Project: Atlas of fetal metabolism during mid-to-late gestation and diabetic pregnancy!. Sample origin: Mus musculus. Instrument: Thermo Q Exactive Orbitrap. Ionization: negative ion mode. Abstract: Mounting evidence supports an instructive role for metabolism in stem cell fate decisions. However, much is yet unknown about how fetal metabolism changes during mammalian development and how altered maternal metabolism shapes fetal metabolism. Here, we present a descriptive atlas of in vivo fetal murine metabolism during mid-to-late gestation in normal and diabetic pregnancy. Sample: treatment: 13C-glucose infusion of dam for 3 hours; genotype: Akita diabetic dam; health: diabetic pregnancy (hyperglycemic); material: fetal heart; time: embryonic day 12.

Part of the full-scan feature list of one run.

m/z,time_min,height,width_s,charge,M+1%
130.9295,2.54,1.1e5,34,-,-
141.0905,2.54,4.8e4,19,-,-
178.0495,2.54,3.6e4,31,-,-
163.0135,2.54,3.5e4,31,-,-
192.0162,2.54,3.1e4,31,-,-
249.0763,2.54,2.8e4,40,-,-
168.0569,2.54,2.8e4,163,-,-
822.5743,2.54,2.0e4,22,-,-
182.9539,2.59,8.6e4,25,-,-
182.9706,2.59,8.2e4,96,-,-
173.0441,2.59,5.8e4,123,-,-
91.2424,2.59,4.3e4,28,-,-
114.9998,2.59,3.0e4,240,-,-
242.1750,2.59,2.8e4,28,-,-
237.1331,2.59,2.6e4,59,-,-
123.9007,2.64,7.3e4,43,-,-
120.9965,2.64,6.7e4,28,-,-
114.9351,2.64,6.4e4,37,-,-
232.1181,2.64,6.0e4,46,-,-
166.0292,2.64,3.6e4,105,-,-
500.2057,2.64,3.5e4,22,-,-
121.0585,2.64,3.4e4,19,-,-
228.9308,2.64,2.5e4,63,-,-
221.1019,2.64,2.4e4,25,-,-
138.0546,2.69,1.1e5,43,-,-
119.0235,2.69,6.4e4,34,-,-
147.0648,2.69,6.1e4,47,-,-
124.9900,2.69,5.5e4,19,-,-
167.0464,2.69,5.1e4,43,-,-
105.9345,2.69,4.6e4,56,-,-
192.0323,2.69,4.5e4,37,-,-
127.0388,2.69,3.5e4,44,-,-
229.1073,2.69,2.7e4,37,-,-
152.0702,2.69,2.7e4,243,-,-
183.1013,2.69,2.5e4,50,-,-
173.1171,2.69,2.0e4,22,-,-
310.1287,2.69,2.0e4,150,-,-
206.0455,2.75,2.0e5,143,-,-
151.0498,2.75,6.0e4,28,-,-
177.0214,2.75,5.8e4,31,-,-
137.0341,2.75,5.4e4,63,-,-
161.0806,2.75,4.0e4,50,-,-
357.0604,2.75,3.7e4,15,-,-
188.0552,2.75,3.1e4,79,-,-
235.1179,2.75,2.5e4,31,-,-
186.0758,2.75,2.4e4,60,-,-
258.1452,2.75,2.4e4,53,-,-
266.0098,2.75,2.3e4,105,-,-
285.1336,2.75,2.3e4,25,-,-
136.0139,2.80,6.8e4,25,-,-
187.1074,2.80,6.0e4,50,-,-
151.0056,2.80,5.4e4,31,-,-
211.0365,2.80,5.3e4,47,-,-
191.0910,2.80,3.5e4,59,-,-
166.9560,2.80,3.5e4,115,-,-
229.0708,2.80,2.3e4,22,-,-
217.1182,2.85,9.5e4,59,-,-
151.0151,2.85,6.8e4,37,-,-
114.0671,2.85,4.1e4,16,-,-
162.0295,2.85,3.5e4,34,-,-
210.0430,2.85,2.0e4,31,-,-
171.0649,2.90,1.5e5,28,-,-
199.0599,2.90,1.4e5,19,-,-
155.0699,2.90,1.2e5,19,-,-
182.9372,2.90,9.1e4,58,-,-
154.0621,2.90,7.5e4,15,-,-
168.0651,2.90,5.5e4,50,-,-
182.9296,2.90,4.5e4,84,-,-
325.1062,2.90,3.7e4,41,-,-
883.5312,2.90,3.5e4,19,-,-
203.0551,2.90,3.1e4,53,-,-
113.0341,2.90,2.8e4,37,-,-
252.0868,2.90,2.5e4,34,-,-
518.2165,2.90,1.9e4,70,-,-
704.3911,2.95,8.2e4,22,1,49
153.0309,2.95,4.1e4,28,-,-
197.9618,2.95,3.9e4,22,-,-
184.9888,2.95,3.3e4,25,-,-
112.0388,2.95,3.0e4,124,-,-
445.0770,2.95,2.7e4,19,-,-
283.2799,2.95,2.5e4,37,-,-
227.1642,2.95,2.0e4,19,-,-
243.1341,2.95,1.9e4,89,-,-
77.0130,2.95,1.9e4,60,-,-
400.3055,2.95,1.9e4,25,-,-
119.0700,3.00,1.2e5,31,-,-
136.9977,3.00,9.5e4,19,-,-
182.9965,3.00,4.8e4,53,-,-
353.1013,3.00,3.1e4,28,-,-
201.0867,3.00,2.6e4,47,-,-
748.5250,3.00,2.0e4,16,-,-
298.1553,3.00,1.8e4,16,-,-
168.9982,3.00,1.7e4,19,-,-
204.0654,3.06,1.4e5,34,1,12
436.1130,3.06,1.1e5,38,1,16
198.0759,3.06,1.0e5,54,-,-
227.0661,3.06,6.7e4,34,-,-
218.0681,3.06,4.9e4,25,-,-
446.1765,3.06,4.5e4,34,-,-
158.0446,3.06,2.4e4,50,-,-
136.0388,3.06,2.4e4,54,-,-
269.1388,3.06,2.2e4,37,-,-
207.0650,3.11,1.4e5,31,-,-
182.9902,3.11,9.4e4,67,-,-
213.0109,3.11,8.0e4,50,-,-
281.0980,3.11,6.5e4,57,-,-
220.1063,3.11,5.5e4,54,-,-
136.9899,3.11,5.4e4,28,-,-
154.0131,3.11,5.3e4,38,-,-
254.0793,3.11,3.8e4,31,-,-
456.2337,3.11,3.6e4,57,-,-
182.9799,3.11,3.4e4,240,-,-
186.0392,3.11,3.0e4,38,-,-
450.1520,3.11,2.0e4,22,-,-
188.0339,3.11,1.9e4,47,-,-
114.0545,3.16,1.3e5,57,-,-
182.0447,3.16,3.9e4,35,-,-
218.1880,3.16,2.5e4,32,-,-
179.0338,3.16,2.3e4,35,-,-
584.3552,3.16,1.7e4,22,-,-
259.0134,3.21,1.1e5,54,-,-
163.0701,3.21,7.1e4,44,-,-
163.0168,3.21,6.2e4,38,-,-
262.0664,3.21,4.9e4,54,-,-
183.0283,3.21,4.9e4,31,-,-
177.0394,3.21,2.5e4,103,-,-
322.0762,3.21,2.3e4,51,-,-
269.0788,3.21,2.2e4,66,-,-
142.9955,3.21,1.8e4,52,-,-
219.0997,3.21,1.8e4,22,-,-
139.0134,3.27,4.6e4,35,-,-
182.9738,3.27,3.3e4,256,-,-
239.0157,3.27,3.2e4,38,-,-
459.1942,3.27,2.5e4,35,-,-
200.0916,3.27,2.4e4,76,-,-
241.0878,3.27,2.1e4,38,-,-
177.0754,3.32,4.2e4,74,-,-
218.0651,3.32,4.2e4,38,-,-
215.0663,3.32,2.1e4,38,-,-
288.0709,3.32,2.1e4,35,-,-
244.1292,3.32,1.7e4,42,-,-
173.1170,3.32,1.4e4,48,-,-
309.1116,3.32,1.3e4,31,-,-
206.9487,3.32,1.2e4,38,-,-
90.0173,3.37,2.0e5,32,-,-
462.1902,3.37,1.8e5,106,1,25
429.1896,3.37,1.0e5,51,1,18
266.0887,3.37,9.9e4,45,1,14
120.9920,3.37,9.2e4,22,-,-
485.1983,3.37,5.5e4,32,-,-
132.0110,3.37,4.8e4,38,-,-
88.0389,3.37,4.6e4,67,-,-
146.0807,3.37,3.0e4,57,-,-
212.0011,3.37,2.7e4,19,-,-
477.1756,3.37,2.0e4,32,-,-
194.0482,3.37,1.7e4,38,-,-
185.0268,3.37,1.6e4,22,-,-
407.1454,3.37,1.6e4,32,-,-
346.0485,3.37,1.4e4,16,-,-
198.0032,3.42,8.7e4,13,-,-
218.1370,3.42,4.6e4,45,-,-
451.1718,3.42,4.3e4,48,-,-
165.0545,3.42,2.6e4,39,-,-
131.0529,3.42,2.2e4,48,-,-
246.9607,3.42,2.0e4,218,-,-
256.0584,3.42,1.6e4,41,-,-
309.0945,3.42,1.4e4,22,-,-
166.0230,3.42,1.3e4,26,-,-
155.0336,3.42,1.2e4,26,-,-
153.0178,3.47,1.5e5,26,-,-
145.0596,3.47,5.0e4,42,-,-
166.0758,3.47,3.4e4,123,-,-
184.9869,3.47,3.3e4,124,-,-
140.9766,3.47,2.2e4,106,-,-
344.1104,3.47,2.0e4,26,-,-
124.9994,3.53,1.2e5,42,-,-
180.0402,3.53,3.2e4,42,-,-
221.0291,3.53,2.8e4,32,-,-
392.0675,3.53,1.6e4,38,-,-
181.1334,3.53,1.3e4,20,-,-
189.0028,3.58,1.8e5,33,1,8
164.0009,3.58,1.1e5,29,-,-
71.0124,3.58,1.1e5,58,-,-
110.9742,3.58,8.1e4,19,-,-
161.0077,3.58,6.6e4,29,-,-
400.0906,3.58,4.5e4,26,-,-
210.9849,3.58,3.9e4,29,-,-
400.1365,3.58,2.9e4,29,-,-
184.9512,3.58,2.4e4,71,-,-
133.0595,3.58,2.0e4,29,-,-
198.9530,3.58,1.8e4,42,-,-
517.2147,3.58,1.8e4,29,-,-
361.1608,3.58,1.8e4,35,-,-
250.9775,3.58,1.7e4,16,-,-
125.8988,3.58,1.6e4,39,-,-
253.1294,3.58,1.5e4,36,-,-
320.0869,3.58,1.5e4,33,-,-
328.1061,3.58,1.5e4,16,-,-
197.0573,3.58,1.5e4,29,-,-
88.0025,3.58,1.0e4,19,-,-
